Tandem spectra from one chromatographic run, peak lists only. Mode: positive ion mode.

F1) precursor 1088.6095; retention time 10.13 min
LARGE (>15%)	1088.609	869.522	797.465	565.283	472.263	725.407	458.247	870.525	579.299	798.468
SMALL (<15%)	637.341	651.357	419.174	405.159	883.538	726.412	851.513	454.252	593.317	440.237	779.455	433.190	811.481	635.325	566.286	418.217	727.421	887.533

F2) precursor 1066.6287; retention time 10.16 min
LARGE (>15%)	637.341	565.284	869.522	651.356	851.512	472.263	579.300	419.175	405.159	619.330	458.247	883.538	633.345	433.190	638.346	865.526	870.526
SMALL (<15%)	852.513	833.502	779.455	652.362	566.287	797.465	447.207	593.315	418.214	887.536	884.542

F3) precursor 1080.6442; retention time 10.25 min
LARGE (>15%)	651.356	579.299	472.263	883.537	865.526	419.174	633.345	433.190	652.359
SMALL (<15%)	418.216	580.302	811.480	793.469	447.206	884.542	847.516	607.331	866.531	489.216	669.368	362.104	581.314	400.205	473.267	634.349	901.547	839.510	461.221

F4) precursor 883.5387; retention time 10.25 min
LARGE (>15%)	472.263	883.537	418.216	811.480	865.526	473.266	400.205
SMALL (<15%)	454.252	579.299	739.424	866.532	812.485	793.470	258.091	416.199	847.515	441.232	420.231	593.315	740.427	633.345

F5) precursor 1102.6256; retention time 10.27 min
LARGE (>15%)	1102.625	883.537	811.480	472.263	579.299	739.423	884.541	651.356
SMALL (<15%)	812.484	454.252	419.174	418.216	593.314	433.190	865.526	793.471	580.302	526.310	740.426	400.205	473.267	607.330	649.340	633.344	901.550	741.437

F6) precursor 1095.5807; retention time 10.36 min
LARGE (>15%)	595.244	609.259	451.115	501.218	666.295	412.157	680.309	465.131	198.112	880.466	898.476	484.214	398.140	623.277	483.206	894.484	430.168	487.201	502.223	827.428	424.127	596.248	912.496	470.199	637.295	416.152	525.242	897.750

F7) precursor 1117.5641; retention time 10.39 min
LARGE (>15%)	898.475	1117.563	827.426	484.213	412.157	470.198	398.140	755.367	488.208	502.224	683.296	899.478	451.115	511.224	525.240	855.457	465.130	609.260	828.431
SMALL (<15%)	416.151	595.259	501.218	487.201	809.414	593.229	430.169	485.219	920.457

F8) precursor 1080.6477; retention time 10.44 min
LARGE (>15%)	651.356	579.299	472.263	883.537	865.527	419.174	633.345	433.190	652.360
SMALL (<15%)	811.480	418.215	884.545	580.302	793.470	866.534	847.515	607.331	447.205	669.369	400.204	634.350	473.268	489.215	839.514	680.305	901.552	465.130	362.104

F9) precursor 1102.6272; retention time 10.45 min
LARGE (>15%)	1102.624	883.537	811.480	472.263	579.299	739.423	884.542	651.357
SMALL (<15%)	812.485	454.252	419.174	418.216	593.315	865.528	580.302	740.427	793.469	526.310	649.342	400.204	433.191	473.268	901.549	607.331	633.344	741.438

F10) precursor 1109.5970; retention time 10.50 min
LARGE (>15%)	609.258	465.131	680.309	501.217	412.156	894.480	912.491	484.213	483.206	637.291	430.167	438.143	841.440	502.223	823.431	440.189	662.299	610.261	525.239	895.484
SMALL (<15%)	364.071	681.307	453.184	607.243	485.221	421.140	913.495	410.140

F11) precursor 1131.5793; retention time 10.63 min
LARGE (>15%)	912.491	1131.579	484.213	412.156	841.441	502.224	525.240	465.130	501.216	769.384	697.311	430.167	913.494	869.472	609.262
SMALL (<15%)	410.140	440.187	483.206	607.244	453.182	485.220	842.444	823.431	680.307	679.301	236.089	894.481	413.160

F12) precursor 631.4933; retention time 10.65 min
LARGE (>15%)	474.312	586.437	530.375	418.250	475.315	587.440
SMALL (<15%)	362.187	531.378	419.253

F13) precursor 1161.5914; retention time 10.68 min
LARGE (>15%)	952.483	1161.580	912.492	953.486	380.218	484.213	841.440	412.156	236.089	502.224	934.474	702.291	913.494
SMALL (<15%)	232.094	524.205	891.455	645.220	525.241	673.252	501.216	176.031	935.477	769.379	863.424	646.226	869.474	697.310	430.167

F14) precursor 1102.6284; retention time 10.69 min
LARGE (>15%)	1102.624	883.537	811.480	472.263	579.299	739.424	884.541	651.356
SMALL (<15%)	812.485	454.253	419.174	593.315	865.527	418.216	433.191	793.469	740.427	901.549	580.301	473.269	400.205	649.342	633.344

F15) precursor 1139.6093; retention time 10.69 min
LARGE (>15%)	710.320	912.493	501.217	894.482	412.156	639.272	841.440	479.145	484.214	422.076	621.259	465.130	913.493	483.207	430.166	502.224	711.322	607.243	525.241	823.433	895.483	609.264
SMALL (<15%)	692.306	440.187	883.539	410.141	884.539	680.309

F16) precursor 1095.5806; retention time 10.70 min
LARGE (>15%)	880.465	609.260	595.243	666.295	898.477	451.115	465.131	398.140	680.309	487.201	412.157	198.112	827.427	501.220	637.291	470.197	484.213	416.151	483.208	623.277	469.190	899.479	488.207	638.299	610.263	440.187	809.414	596.248

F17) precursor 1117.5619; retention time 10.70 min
LARGE (>15%)	898.475	1117.564	827.427	899.479	470.197	484.213	398.141	412.157	755.368	683.297	502.224	488.208	855.459	511.224	525.240	828.431
SMALL (<15%)	487.201	451.115	809.416	416.150	880.464	501.219	593.228	595.282	430.171	465.131	665.284	783.402

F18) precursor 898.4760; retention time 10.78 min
LARGE (>15%)	898.476	827.427	470.197	398.141	484.214	412.157	488.207	487.201	502.224	501.217	683.296	525.240	511.224	416.152	855.457	828.431	430.170	396.124	451.115	755.368	880.465	410.141	595.284	469.189	485.221	471.205	440.189
SMALL (<15%)	593.229

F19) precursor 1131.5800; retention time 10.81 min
LARGE (>15%)	912.492	1131.579	484.213	412.156	841.441	502.224	525.241	465.130	769.384	501.217	913.493	697.312	430.167	869.474	410.140
SMALL (<15%)	440.188	609.264	485.219	607.245	483.205	842.443	823.429	412.282	453.184	894.481	413.161	934.476	236.089

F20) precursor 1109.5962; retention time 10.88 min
LARGE (>15%)	609.256	680.309	465.131	501.217	412.156	894.480	912.492	484.213	483.205	430.167	637.289	502.223	841.440	438.144	610.260	525.240	198.112	913.494	453.183	440.190	895.483
SMALL (<15%)	681.315	448.127	607.245	823.432	485.222	410.142	421.141

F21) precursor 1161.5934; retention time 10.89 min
LARGE (>15%)	450.260	942.501	839.425	412.157	484.214	943.503	502.224	451.264	525.240	840.430
SMALL (<15%)	910.480	767.369	867.457	952.483	871.451	912.492	428.149	482.197	465.130	410.139	430.166	501.218	380.220	679.298	695.297	236.089	609.261	680.306

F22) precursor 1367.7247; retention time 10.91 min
LARGE (>15%)	1367.725
SMALL (<15%)	484.213	921.431	412.156	502.224	380.219	525.241	935.481	236.089	1349.715	939.442	938.448	841.439	769.386	912.494	697.312	922.436	936.470	842.443	501.218	485.218	937.458	430.167	869.475	438.223	434.266	410.139	440.186

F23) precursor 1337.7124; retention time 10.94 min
LARGE (>15%)	1337.713	921.465
SMALL (<15%)	412.157	484.214	236.089	470.197	909.428	398.141	380.218	502.225	827.425	525.243	891.422	923.445	922.467	755.364	905.434	366.203	511.227	683.297	163.024	488.209	898.471	222.073	938.465	440.188	434.265	494.157

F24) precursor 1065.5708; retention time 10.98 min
LARGE (>15%)	609.259	465.131	680.309	412.156	868.460	596.253	637.289	440.188	652.314	438.140	471.167	662.300	483.207	484.214	650.321	839.426	635.362	850.435	607.244	681.310	421.142	797.412	448.127	525.240
SMALL (<15%)	502.225	610.261	364.071	485.222

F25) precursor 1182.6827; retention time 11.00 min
LARGE (>15%)	912.492	412.156	484.213	501.216	609.259	841.440	680.309	913.493	502.224	465.130	894.482	430.165	525.239	637.290
SMALL (<15%)	769.381	869.476	483.209	453.182	440.187	697.309	410.140	607.245	485.218	842.442	823.431	895.486	596.252	679.304

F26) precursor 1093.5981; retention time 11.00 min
LARGE (>15%)	896.497	465.131	438.143	878.485	680.308	609.257	607.243	681.310	448.126	412.156	825.445	664.312	467.210	499.201	610.260	897.498	484.213	879.492	483.206	662.299	336.077	198.112	637.291	364.072	309.278	596.253	476.156	638.299

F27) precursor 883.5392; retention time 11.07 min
LARGE (>15%)	883.538	472.263	811.480	739.422	812.485	579.300
SMALL (<15%)	454.252	418.215	400.205	473.267	865.531	593.313	740.432	526.311	402.220	866.535	793.472	419.175	416.199	580.307	649.337

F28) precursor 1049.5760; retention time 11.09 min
LARGE (>15%)	438.144	664.315	607.245	465.131	448.128	499.201	823.431	364.071	852.469	336.076	471.168
SMALL (<15%)	412.157	663.307	665.316	392.139	608.249	467.210	469.230	392.064	476.158	649.290	824.438	311.043	468.215	621.258	439.147	309.277	100.112

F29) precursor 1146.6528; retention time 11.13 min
LARGE (>15%)	1146.652	883.537	811.480	937.546	472.263
SMALL (<15%)	905.519	739.422	884.540	623.324	695.381	579.299	812.484	938.549	232.094	454.253	463.201	593.315	418.216	906.523	740.427	473.268	651.356	176.032	400.205	865.525	793.472	923.530	649.339

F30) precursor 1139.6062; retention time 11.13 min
LARGE (>15%)	724.335	710.320	465.131	898.475	422.076	479.146	880.465	607.246	621.261	501.216	408.060	827.426	653.287	639.269	484.215	487.200	412.157	398.140	430.166	502.223	416.151	282.041	899.478	809.416	636.237	622.237	410.141	525.243

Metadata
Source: Alternaria
Mass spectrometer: Q Exactive
Preparation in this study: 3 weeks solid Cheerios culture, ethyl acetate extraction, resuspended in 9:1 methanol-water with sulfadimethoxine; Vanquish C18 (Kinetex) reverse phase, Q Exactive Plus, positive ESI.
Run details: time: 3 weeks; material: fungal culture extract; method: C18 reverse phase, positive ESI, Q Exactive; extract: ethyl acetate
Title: Chemical and Genetic Fungal Diversity
Keywords: LCMS, ALTERNARIA
